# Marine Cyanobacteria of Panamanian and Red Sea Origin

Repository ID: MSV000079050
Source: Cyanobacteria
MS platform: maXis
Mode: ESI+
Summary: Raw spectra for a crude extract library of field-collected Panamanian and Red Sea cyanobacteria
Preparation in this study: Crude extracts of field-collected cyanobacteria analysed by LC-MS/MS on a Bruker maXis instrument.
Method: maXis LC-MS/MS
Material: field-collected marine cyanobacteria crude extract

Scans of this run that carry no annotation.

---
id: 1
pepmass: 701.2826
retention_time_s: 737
ms2:
  701.2730: 999
  683.2629: 143
  537.2050: 138
  640.4606: 122
  623.2413: 108
  588.3511: 106
  597.2603: 106
  581.1980: 99
  599.2070: 92
  528.3286: 82
  614.2578: 77
  320.1496: 76
  582.2000: 76
  274.1443: 76
  684.2596: 74
  526.1752: 71
  699.5085: 70
  555.2144: 69
  685.2560: 65
  686.2670: 64
  485.1769: 57
  572.2160: 57
  589.3599: 56
  643.2172: 56
  641.4518: 55
  616.2632: 53
  302.1363: 53
  556.2230: 52
  521.1779: 51
  624.2482: 51
  598.2626: 50
  641.2146: 50
  476.2291: 48
  699.6293: 48
  698.4922: 47
  562.2906: 46

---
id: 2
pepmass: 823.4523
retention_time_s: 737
ms2:
  823.4434: 999
  535.2692: 450
  536.2729: 123
  821.6754: 63
  821.5618: 54
  819.5258: 46
  537.2759: 45
  820.5264: 43
  137.0627: 39
  534.2634: 30
  819.6754: 27
  151.0725: 26
  516.2524: 26
  146.1174: 26
  534.1566: 25
  701.4871: 25
  791.5851: 24
  109.1019: 24
  820.7293: 22
  307.1445: 21
  672.3589: 21
  271.1656: 21
  517.2601: 21
  147.0829: 20
  244.1797: 20
  515.2502: 20
  213.1349: 19
  647.3785: 19
  671.3550: 19
  690.5266: 19
  139.0833: 18
  461.2216: 18
  228.1577: 18
  249.2276: 18
  475.2271: 18
  667.2661: 18

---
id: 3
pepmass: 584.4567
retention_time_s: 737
ms2:
  584.4487: 999
  581.3974: 52
  309.1414: 40
  582.4785: 40
  582.3945: 39
  237.1302: 35
  581.5621: 31
  169.1011: 26
  473.3246: 25
  496.4112: 24
  315.1864: 24
  567.4567: 21
  454.3436: 20
  581.3395: 20
  582.9052: 20
  236.1609: 20

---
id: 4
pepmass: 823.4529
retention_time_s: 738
ms2:
  823.4431: 999
  535.2703: 917
  536.2715: 343
  821.5551: 127
  820.5312: 119
  537.2789: 86
  146.1193: 85
  517.2517: 78
  515.2369: 77
  821.6464: 77
  533.2517: 71
  516.2573: 71
  271.1696: 70
  161.0967: 69
  137.0606: 64
  233.1201: 64
  420.2017: 64
  647.3687: 62
  819.5229: 62
  807.4471: 61
  534.2673: 60
  806.4426: 59
  374.1952: 59
  215.1057: 57
  671.3633: 57
  122.0969: 56
  462.2384: 55
  273.1735: 55
  375.1891: 54
  233.0956: 53
  821.8223: 52
  289.1768: 52
  507.2860: 51
  648.3799: 51
  805.5528: 51
  463.2475: 50

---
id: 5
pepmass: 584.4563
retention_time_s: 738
ms2:
  584.4476: 999
  582.4409: 67
  581.3754: 61
  117.0712: 57
  581.5210: 42
  419.1970: 40
  582.5632: 40
  297.0340: 39
  314.2535: 38
  581.5551: 38
  263.0593: 37
  497.4211: 34
  525.3917: 31
  582.1375: 30
  247.1045: 28
  290.1444: 27
  581.2221: 27
  243.1121: 25

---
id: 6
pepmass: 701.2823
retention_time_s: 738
ms2:
  701.2726: 999
  589.3770: 519
  257.1355: 261
  274.1363: 261
  640.4516: 229
  536.1924: 219
  537.2065: 219
  499.1901: 213
  588.3583: 201
  599.2095: 199
  320.1456: 195
  459.3147: 195
  699.6361: 191
  699.4967: 185
  561.2906: 184
  614.2714: 184
  347.1993: 180
  256.1341: 173
  502.2251: 171
  538.2001: 170
  473.2747: 167
  284.1217: 163
  302.1369: 163
  623.2175: 163
  444.1855: 158
  376.1700: 156
  681.4940: 154
  488.3015: 150
  431.2439: 148
  597.2540: 148
  657.2549: 148
  683.2661: 148
  502.3232: 146
  562.2907: 146
  699.3040: 144
  625.2444: 138

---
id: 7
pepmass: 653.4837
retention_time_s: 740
ms2:
  181.1580: 999
  297.2068: 333
  653.4880: 333
  594.4435: 254
  634.6401: 218
  650.4633: 212
  284.2968: 152
  182.1635: 145
  435.3764: 145
  651.4494: 130
  298.2101: 125
  635.4841: 118
  185.1142: 117
  595.4479: 116
  249.1431: 110
  139.0881: 107
  635.6383: 105
  649.4493: 103
  539.3622: 95
  612.5114: 95
  537.2225: 90
  159.0914: 84
  180.1428: 84
  118.1281: 83
  147.0806: 83
  280.0736: 83
  525.4083: 83
  122.1080: 81
  651.5621: 81
  105.0372: 79
  204.1498: 79
  214.0679: 79
  320.1797: 79
  368.3862: 73
  285.3011: 70
  322.3531: 70

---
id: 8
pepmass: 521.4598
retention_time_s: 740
ms2:
  519.4255: 999
  519.3678: 916
  518.4262: 819
  459.4146: 429
  506.4566: 395
  280.1535: 327
  497.3454: 327
  502.4695: 317
  518.4774: 317
  213.1641: 292
  238.1106: 287
  116.0707: 283
  407.2422: 283
  503.4633: 263
  257.1399: 244
  250.2552: 229
  139.0944: 224
  483.3621: 214
  501.4121: 210
  147.1127: 200
  311.2937: 200
  501.3551: 200

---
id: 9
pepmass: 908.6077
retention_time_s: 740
ms2:
  908.5979: 999
  905.5635: 265
  904.5715: 205
  906.5848: 173
  876.5670: 140
  517.2583: 104
  504.3003: 100
  427.2206: 94
  504.2511: 92
  625.2724: 90
  180.0989: 87
  662.4780: 84
  566.2508: 82
  877.5787: 82
  905.7997: 82
  550.2560: 77
  626.2637: 77
  722.4695: 76
  298.9431: 70
  351.2249: 70
  905.7024: 70
  905.8713: 70
  222.1952: 69
  579.2659: 69
  336.1714: 66
  549.2317: 66
  135.1147: 65
  318.2077: 65
  846.5514: 62
  535.2661: 61
  733.4676: 60
  759.7961: 60
  146.1203: 58
  732.5424: 56
  531.2627: 55
  575.3494: 54

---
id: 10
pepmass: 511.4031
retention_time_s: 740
ms2:
  509.3584: 999
  509.4257: 439
  508.3746: 348
  509.2556: 307
  105.0698: 290
  471.7981: 284
  124.0851: 243
  489.8040: 236
  136.0858: 209
  458.4193: 196
  121.0664: 192
  450.3472: 145
  493.4351: 142
  469.3216: 132

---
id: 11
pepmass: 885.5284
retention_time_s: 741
ms2:
  535.2727: 999
  885.5198: 673
  536.2726: 430
  534.2635: 300
  533.2554: 127
  769.4304: 127
  867.5054: 96
  517.2594: 90
  609.2686: 89
  882.6058: 82
  883.5792: 80
  655.3647: 78
  661.4819: 74
  610.2655: 73
  883.6425: 70
  549.2552: 65
  608.2631: 62
  537.2734: 58
  605.2369: 55
  507.2727: 54
  775.5327: 51
  883.8254: 51
  194.1204: 50
  182.1131: 47
  868.5012: 47
  518.2598: 46
  279.0854: 44
  591.2534: 43
  656.3715: 40
  883.5042: 40
  881.5403: 39
  545.3222: 39
  693.5068: 39
  770.4362: 39
  263.0904: 38
  521.3257: 38

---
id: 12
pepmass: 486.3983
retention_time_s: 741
ms2:
  486.3916: 999
  484.4065: 247
  148.0368: 182
  483.4067: 174
  119.0339: 94
  443.3336: 85
  171.1102: 79
  386.2824: 64
  249.1466: 61
  317.2108: 57
  484.7841: 56
  318.2115: 55
  231.8861: 52
  175.1538: 50
  484.3117: 50
  345.6896: 48
  135.1317: 47
  387.2832: 43
  199.1165: 41
  445.3458: 40
  369.2813: 39
  371.2520: 38
  208.0898: 35
  427.2769: 35
  359.3640: 34
  192.1082: 33

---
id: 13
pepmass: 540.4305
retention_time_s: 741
ms2:
  540.4232: 999
  133.0995: 48
  538.4498: 47
  98.0611: 42
  538.4075: 42
  451.3723: 41
  140.0397: 40
  529.2412: 38
  180.0937: 34
  225.2026: 33
  122.0686: 31
  240.1659: 31
  118.8642: 30
  457.2133: 28
  264.2711: 23
  209.1424: 23
  537.4821: 23
  523.4190: 22
  537.3454: 21
  268.3015: 20

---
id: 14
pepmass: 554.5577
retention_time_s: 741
ms2:
  554.5513: 999
  312.2916: 657
  284.2606: 635
  551.4683: 579
  552.4680: 526
  313.2928: 198
  537.5476: 177
  551.6350: 177
  536.5421: 159
  536.5831: 123
  285.2603: 105
  237.2223: 96
  146.1181: 91
  551.3554: 87
  316.3229: 74
  552.3086: 74
  278.2329: 72
  344.3499: 72
  516.7657: 72
  552.3667: 70
  73.8787: 68
  314.2933: 68
  437.4302: 68
  250.1954: 67
  327.2299: 65
  256.2282: 53
  197.1204: 50
  507.2675: 50
  494.3809: 49
  497.2842: 47

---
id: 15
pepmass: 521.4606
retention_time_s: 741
ms2:
  521.4535: 999
  519.3647: 668
  502.4604: 209
  518.4080: 120
  519.5046: 64
  93.0599: 63
  155.1528: 60
  260.2340: 60
  474.4747: 58
  124.0852: 57
  470.2733: 56
  422.3500: 52
  503.4709: 49
  262.2535: 47
  368.2697: 47
  423.3669: 45
  479.3372: 44
  519.7695: 44
  483.3856: 42
  366.3343: 40
  506.4459: 40
  116.0663: 39
  275.2319: 39
  334.2722: 39

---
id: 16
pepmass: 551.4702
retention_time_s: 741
ms2:
  551.4633: 999
  312.2890: 352
  284.2574: 205
  285.2602: 91
  536.5359: 72
  146.1181: 68
  549.4485: 59
  313.2985: 50
  548.4904: 45
  181.1495: 43
  549.2366: 42
  268.2982: 41
  298.2903: 40
  296.2925: 39
  549.5299: 39
  534.4865: 39
  548.4278: 37
  535.4062: 36
  549.3224: 35
  194.0775: 34
  345.3544: 31
  549.4076: 31
  549.9545: 30
  344.3677: 29
  127.0400: 29
  157.0933: 29
  298.3528: 29
  549.7549: 29
  467.4251: 27
  534.4145: 26
  340.3233: 24

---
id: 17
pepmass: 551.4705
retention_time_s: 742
ms2:
  551.4636: 999
  312.2896: 716
  284.2586: 344
  180.1366: 135
  313.2931: 111
  146.1175: 92
  127.0339: 90
  536.5425: 82
  537.5377: 76
  256.2281: 57
  549.3937: 57
  549.2858: 53
  534.4873: 49
  238.2512: 47
  549.2374: 45
  540.8429: 44
  549.3631: 43
  202.0132: 38
  340.3209: 38
  226.2514: 37
  154.9898: 36
  517.2195: 36
  475.2051: 35
  532.5818: 34
  121.1036: 32
  98.9639: 32
  315.1042: 32
  544.8557: 32
  205.1571: 30
  108.0818: 29
  109.1014: 28
  174.0167: 28
  262.2559: 28
  275.1057: 28
  285.2582: 27
  549.3805: 26

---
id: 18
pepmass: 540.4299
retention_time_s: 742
ms2:
  540.4233: 999
  483.3925: 33
  538.3632: 29
  523.2581: 25
  345.1167: 23
  456.2270: 22
  316.7904: 21
  161.1298: 20
  263.1872: 19
  451.3788: 19
  508.3130: 18
  282.2795: 18
  443.3418: 18
  537.3029: 17
  537.4124: 17
  428.3182: 15
  538.4174: 15
  522.4777: 14

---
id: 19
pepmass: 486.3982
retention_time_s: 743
ms2:
  486.3910: 999
  148.0358: 257
  484.4041: 164
  483.4003: 96
  371.2591: 61
  161.1386: 53
  245.1132: 50
  222.1468: 47
  176.1109: 46
  443.3281: 46
  306.2088: 46
  149.0368: 41
  208.0904: 41
  387.2823: 41
  150.0533: 40
  454.3221: 36
  249.1414: 35
  218.1187: 34
  483.3472: 33

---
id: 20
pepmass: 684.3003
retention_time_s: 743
ms2:
  684.2917: 999
  625.2786: 519
  583.2313: 428
  626.2880: 313
  667.2725: 267
  139.0870: 247
  607.2441: 234
  628.2818: 204
  584.2282: 201
  513.2241: 188
  535.2598: 174
  682.7178: 174
  599.2593: 169
  603.3551: 164
  568.1973: 156
  461.2331: 155
  571.2626: 155
  235.1257: 152
  474.2398: 147
  585.2322: 147
  105.0658: 144
  146.1175: 138
  597.2665: 136
  608.2451: 136
  493.1765: 133
  669.2631: 133
  627.2778: 131
  404.1815: 126
  600.2627: 125
  625.9597: 122
  539.2076: 120
  681.6895: 117
  515.2162: 111
  668.2728: 111
  475.2412: 107
  680.4964: 107

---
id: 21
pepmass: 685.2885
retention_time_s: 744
ms2:
  685.2807: 999
  607.2457: 249
  667.2671: 244
  668.2750: 123
  565.1995: 112
  593.1987: 80
  583.2327: 76
  567.1988: 74
  566.2006: 72
  549.1998: 71
  669.2680: 71
  609.2477: 63
  635.2461: 60
  608.2515: 58
  519.1948: 56
  595.1896: 56
  627.2761: 52
  627.2344: 51
  625.2196: 49
  584.2262: 46
  537.1981: 42
  625.2701: 38
  521.1985: 38
  670.2715: 38
  507.1960: 37
  626.2228: 36
  621.3172: 35
  550.2013: 34
  626.2839: 34
  547.2332: 33
  643.2305: 33
  599.2559: 32
  683.3096: 32
  496.1726: 31
  591.3024: 31
  683.2627: 31

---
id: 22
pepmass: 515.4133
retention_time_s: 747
ms2:
  515.4073: 999
  237.1120: 410
  193.1210: 402
  513.4020: 125
  194.1214: 117
  122.0994: 99
  120.0838: 81
  105.0668: 80
  238.1151: 78
  498.4658: 75
  513.3893: 73
  158.0872: 60
  137.1352: 56
  225.8150: 56
  172.8630: 55
  513.4680: 55
  472.3873: 54
  139.0851: 51
  512.5459: 42
  147.1159: 38
  477.3193: 37

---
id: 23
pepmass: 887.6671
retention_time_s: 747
ms2:
  887.6593: 999
  885.5169: 572
  535.2674: 410
  609.2729: 275
  533.2541: 225
  536.2687: 175
  867.5112: 157
  534.2634: 134
  868.5120: 124
  608.2617: 122
  610.2714: 119
  591.2618: 111
  883.5479: 111
  549.2399: 107
  517.2594: 105
  775.5364: 98
  393.1774: 95
  884.5446: 92
  531.2365: 89
  187.1134: 83
  461.2357: 83
  829.5519: 83
  884.6677: 82
  655.3914: 74
  811.5341: 74
  275.1993: 73
  537.2722: 73
  234.9977: 70
  884.5296: 70
  209.1215: 69
  333.2065: 68
  884.8524: 68
  330.2832: 66
  405.2314: 66
  284.0284: 65
  445.1552: 65

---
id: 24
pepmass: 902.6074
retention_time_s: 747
ms2:
  902.5948: 999
  349.1273: 447
  900.5919: 405
  899.5978: 388
  842.5682: 233
  845.5358: 176
  388.1717: 169
  625.2585: 157
  535.2770: 152
  342.1626: 142
  787.5038: 133
  839.5720: 129
  406.1892: 125
  303.1310: 119
  331.1105: 114
  321.1300: 108
  549.2446: 99
  503.2372: 96
  841.5463: 96
  285.1158: 88
  367.1440: 88
  623.2379: 88
  350.1354: 86
  898.6180: 85
  608.2478: 81
  540.3298: 80
  332.1799: 76
  332.2125: 76
  359.1923: 76
  565.2339: 76
  843.5801: 76
  883.5142: 75
  685.2907: 73
  279.1892: 72
  592.2497: 72
  670.4260: 72

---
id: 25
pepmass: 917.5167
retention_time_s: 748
ms2:
  503.2436: 999
  565.2436: 597
  915.6100: 570
  275.1989: 383
  914.5928: 320
  566.2440: 217
  504.2511: 183
  521.2585: 134
  147.1143: 121
  257.2010: 120
  592.2578: 119
  900.5034: 116
  567.2447: 114
  173.1269: 103
  317.2492: 103
  258.1920: 96
  505.2377: 96
  318.2537: 94
  392.2254: 94
  522.2594: 94
  899.5032: 91
  915.8615: 90
  536.2639: 88
  591.2545: 88
  641.2397: 88
  913.6816: 86
  913.5491: 85
  621.2610: 84
  802.4482: 84
  550.2505: 83
  564.2433: 81
  589.8149: 81
  840.4388: 80
  415.2081: 79
  785.5690: 76
  133.1063: 75

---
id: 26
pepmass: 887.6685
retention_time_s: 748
ms2:
  535.2693: 999
  887.6572: 725
  536.2708: 379
  534.2609: 287
  885.5170: 272
  869.5238: 198
  533.2534: 186
  537.2737: 140
  609.2687: 123
  775.5281: 121
  870.5240: 105
  868.5222: 91
  610.2755: 85
  517.2599: 77
  771.4563: 76
  532.2421: 75
  394.1736: 67
  146.1181: 66
  507.2719: 66
  531.2413: 64
  608.2584: 61
  885.6552: 60
  826.5697: 58
  827.5478: 58
  591.2619: 56
  518.2571: 55
  663.4007: 54
  146.0596: 53
  275.2020: 53
  536.7475: 52
  884.6756: 52
  593.2644: 51
  828.4831: 51
  776.5239: 50
  607.2618: 49
  772.4556: 47

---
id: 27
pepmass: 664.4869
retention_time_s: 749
ms2:
  662.4891: 999
  552.3558: 862
  661.4591: 521
  380.2012: 503
  278.1383: 478
  661.4929: 420
  662.6566: 347
  291.2188: 305
  264.2661: 295
  662.5811: 295
  234.1441: 289
  448.3449: 274
  324.1434: 259
  440.2317: 256
  306.1310: 253
  384.1669: 250
  551.3752: 250
  607.4719: 250
  260.1296: 241
  217.1379: 235
  187.1131: 228
  280.1552: 225
  224.9756: 222
  515.3961: 222
  344.3150: 207
  436.2639: 207
  334.2033: 204
  385.2601: 198
  492.3325: 198
  553.3589: 192
  661.3876: 192
  350.2336: 186
  394.2142: 186
  438.2469: 186
  550.3720: 183
  650.4813: 183

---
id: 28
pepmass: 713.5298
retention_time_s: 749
ms2:
  713.5204: 999
  710.7516: 254
  711.5480: 163
  711.7651: 115
  711.6504: 104
  710.5269: 94
  459.2157: 73
  139.0874: 72
  437.1760: 71
  289.1793: 68
  435.3282: 65
  460.3958: 64
  350.1903: 61
  355.1001: 58
  594.4656: 58
  403.2275: 57
  439.2159: 56
  648.2767: 54
  709.5408: 54
  244.1859: 53
  395.2245: 53
  109.0286: 52
  132.0925: 52
  544.8689: 52
  596.4700: 52
  167.1323: 51
  608.7875: 51
  710.6152: 50
  306.2191: 49
  283.1426: 48
  459.2985: 46
  709.7405: 45
  387.1192: 42
  424.2671: 42
  250.1484: 41
  425.2681: 41

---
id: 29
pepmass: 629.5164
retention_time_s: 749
ms2:
  629.5089: 999
  627.4686: 211
  627.5060: 157
  351.2123: 88
  416.2746: 81
  431.3221: 78
  137.1318: 74
  199.1117: 72
  627.2813: 69
  333.2183: 68
  296.1231: 67
  397.3268: 64
  203.1818: 62
  314.2090: 58
  626.5139: 58
  207.1016: 55
  598.4370: 53
  626.4484: 52
  543.4197: 50
  173.1316: 49
  139.0831: 48
  380.3485: 48
  177.1603: 46
  360.2221: 46
  615.5070: 46
  163.1565: 42
  398.2349: 41
  159.1181: 40

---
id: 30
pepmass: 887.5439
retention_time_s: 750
ms2:
  535.2715: 999
  887.5340: 598
  536.2750: 325
  534.2631: 288
  517.2616: 142
  869.5226: 114
  537.2750: 71
  870.5253: 64
  771.4505: 60
  609.2708: 55
  518.2611: 43
  871.5291: 33
  533.2579: 30
  461.2318: 27
  507.2764: 26
  275.1977: 26
  772.4500: 25
  531.2415: 22
  610.2709: 21
